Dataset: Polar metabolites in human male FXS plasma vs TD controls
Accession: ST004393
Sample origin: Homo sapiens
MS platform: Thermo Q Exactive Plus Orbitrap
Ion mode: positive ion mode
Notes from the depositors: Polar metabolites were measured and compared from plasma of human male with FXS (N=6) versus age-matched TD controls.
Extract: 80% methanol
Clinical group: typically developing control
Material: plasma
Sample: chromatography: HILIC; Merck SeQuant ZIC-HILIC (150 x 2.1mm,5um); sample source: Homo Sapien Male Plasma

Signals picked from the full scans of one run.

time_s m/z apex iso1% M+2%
289 145.133 8.8e5 - -
289 210.050 5.3e5 - -
291 88.076 5.0e6 - -
291 115.063 2.1e6 - -
291 158.117 1.8e6 7 -
291 103.054 1.5e6 - -
291 126.101 1.5e6 - -
291 175.108 1.3e6 7 -
291 140.118 9.9e5 - -
291 194.084 7.1e5 - -
291 118.065 6.9e5 - -
291 247.166 5.6e5 - -
292 138.055 2.2e7 7 -
292 95.061 1.0e6 - -
292 90.092 9.4e5 - -
292 72.081 8.4e5 - -
292 73.077 7.3e5 - -
292 180.138 6.4e5 12 -
292 127.087 6.3e5 - -
293 94.065 1.4e6 7 -
293 200.128 6.5e5 13 -
295 192.123 8.4e5 10 -
296 88.076 6.5e6 - -
296 74.097 4.4e6 - -
296 229.154 4.4e6 11 -
296 137.046 7.0e5 - -
298 141.066 3.6e6 6 -
298 123.055 2.9e6 - -
299 113.107 2.9e6 - -
299 127.123 1.2e6 - -
299 95.061 1.1e6 - -
301 130.159 1.0e6 - -
301 112.087 7.2e5 - -
304 122.081 8.1e6 - -
304 136.062 7.2e6 - -
304 137.046 3.5e6 7 -
304 140.118 1.2e6 - -
304 132.102 9.7e5 - -
306 159.028 5.9e5 - -
309 86.097 5.1e6 - -
309 95.061 9.8e5 - -
312 178.086 7.7e5 12 -
312 126.103 6.6e5 - -
316 209.092 1.1e6 12 -
316 146.060 1.0e6 9 -
318 114.066 1.7e6 - -
318 87.100 1.4e6 - -
319 132.102 6.0e7 7 1
319 144.102 2.8e7 0 -
319 145.105 2.1e6 4 -
319 269.124 7.7e5 14 -
319 262.164 6.5e5 14 -
319 192.065 5.5e5 - -
322 76.076 5.0e6 - -
322 95.061 1.2e6 - -
324 72.081 1.2e6 - -
325 168.077 2.0e6 8 -
325 127.087 9.8e5 - -
326 124.087 6.7e6 7 -
326 130.086 1.7e6 - -
326 126.103 7.8e5 - -
328 114.066 1.6e7 - -
328 74.097 6.5e6 - -
328 104.118 1.6e6 - -
328 119.090 1.6e6 - -
328 72.081 1.5e6 - -
328 144.982 1.4e6 - -
328 95.061 1.4e6 7 -
328 162.112 1.1e6 9 -
328 90.092 9.5e5 - -
328 166.086 7.2e5 - -
328 146.165 5.7e5 - -
328 218.138 5.5e5 - -
329 76.076 1.9e7 3 -
329 151.144 2.4e6 8 -
329 176.128 1.5e6 10 -
329 184.133 6.9e5 14 -
332 186.112 6.0e6 10 -
332 105.102 5.7e6 - -
332 239.106 2.2e6 10 5
332 261.087 6.0e5 - -
334 204.123 1.1e8 10 1
334 122.081 8.9e6 - -
334 88.076 7.5e6 - -
334 85.029 1.1e6 - -
335 130.086 1.7e7 7 -
336 86.097 2.6e7 6 -
336 84.081 4.8e6 6 -
336 193.154 3.3e6 9 -
338 84.081 4.7e6 7 -
338 106.086 2.4e6 - -
338 118.080 1.2e6 - -
338 139.119 1.1e6 - -
338 92.111 7.2e5 - -
339 118.081 2.9e6 - -
339 118.079 9.7e5 - -
339 118.127 6.9e5 - -
341 123.055 2.9e6 - -
341 104.053 9.3e5 - -
342 175.071 6.8e5 - -
343 118.086 5.8e8 0 -
343 119.090 3.2e7 3 1
343 156.042 4.6e6 5 7
343 257.147 2.8e6 12 -
343 235.165 2.6e6 12 -
343 273.121 2.2e6 9 7
343 140.068 1.2e6 - -
345 130.086 7.1e6 - -
345 133.032 3.6e6 9 7
345 104.053 1.1e6 - -
345 227.079 6.7e5 - -
346 150.058 9.1e6 6 4
346 234.077 2.7e6 8 5
346 146.060 1.9e6 10 -
346 118.098 7.7e5 - -
346 118.065 7.7e5 - -
346 118.046 6.3e5 - -
348 188.070 3.4e7 12 1
348 205.097 2.0e7 11 -
348 156.072 1.2e6 - -
348 159.091 9.6e5 - -
348 132.081 6.1e5 - -
348 164.092 5.6e5 - -
349 72.081 1.5e6 - -
349 248.149 9.9e5 - -
349 144.081 9.5e5 - -
349 118.073 6.9e5 - -
349 249.061 6.7e5 - -
351 138.102 2.4e6 - -
352 140.118 1.4e6 - -
353 130.159 2.4e6 10 -
355 88.076 8.0e6 - -
355 104.118 1.8e6 - -
355 126.103 1.1e6 - -
355 176.128 6.2e5 - -
356 122.081 8.5e6 - -
356 123.055 3.0e6 - -
359 138.055 5.0e6 6 3
359 104.107 4.2e6 - -
359 139.050 1.9e6 9 -
359 129.102 9.9e5 - -
359 239.091 9.1e5 16 -
359 169.076 5.5e5 - -
361 74.097 6.0e6 - -
361 95.061 1.1e6 - -
361 119.016 5.8e5 - -
362 105.102 7.0e6 - -
363 174.112 3.0e6 8 -
363 140.118 1.6e6 - -
363 188.128 8.3e5 14 -
363 178.086 5.3e5 - -
365 74.097 6.7e6 - -
365 143.081 2.5e6 6 -
366 166.086 5.8e5 - -
368 162.112 3.4e7 7 -
368 88.076 9.0e6 - -
368 157.061 1.9e6 8 -
368 127.087 1.2e6 - -
369 120.066 1.2e6 - -
369 129.102 1.2e6 - -
371 282.119 9.2e5 14 -
372 122.081 1.0e7 - -
372 147.113 1.8e6 - -
372 100.112 6.0e5 - -
373 104.071 8.2e6 - -
373 136.062 7.9e6 - -
373 131.118 1.8e6 - -
373 87.092 1.7e6 - -
373 115.087 1.4e6 - -
373 95.061 1.1e6 6 -
373 115.123 1.0e6 - -
373 145.133 9.7e5 - -
375 146.117 2.2e6 8 -
379 104.071 1.2e7 4 -
379 148.097 7.2e6 7 -
381 129.102 2.1e6 - -
382 72.081 2.5e7 - -
382 126.103 1.4e6 - -
383 124.087 5.5e6 - -
383 171.096 1.6e6 - -
385 84.081 1.3e6 8 -
385 159.113 5.8e5 - -
386 118.086 1.1e8 6 -
386 72.081 5.0e7 0 -
386 88.076 8.2e6 - -
386 130.086 6.0e6 8 -
386 168.069 1.4e6 - -
386 116.071 1.2e6 - -
386 141.102 1.1e6 - -
386 123.103 6.7e5 - -
388 160.097 4.7e6 9 -
388 138.102 3.5e6 - -
388 73.085 2.4e6 - -
388 129.102 2.3e6 8 -
388 87.092 1.7e6 - -
388 115.087 1.5e6 - -
388 127.087 1.2e6 - -
388 194.084 1.1e6 9 -
388 160.133 1.1e6 - -
388 109.076 5.3e5 - -
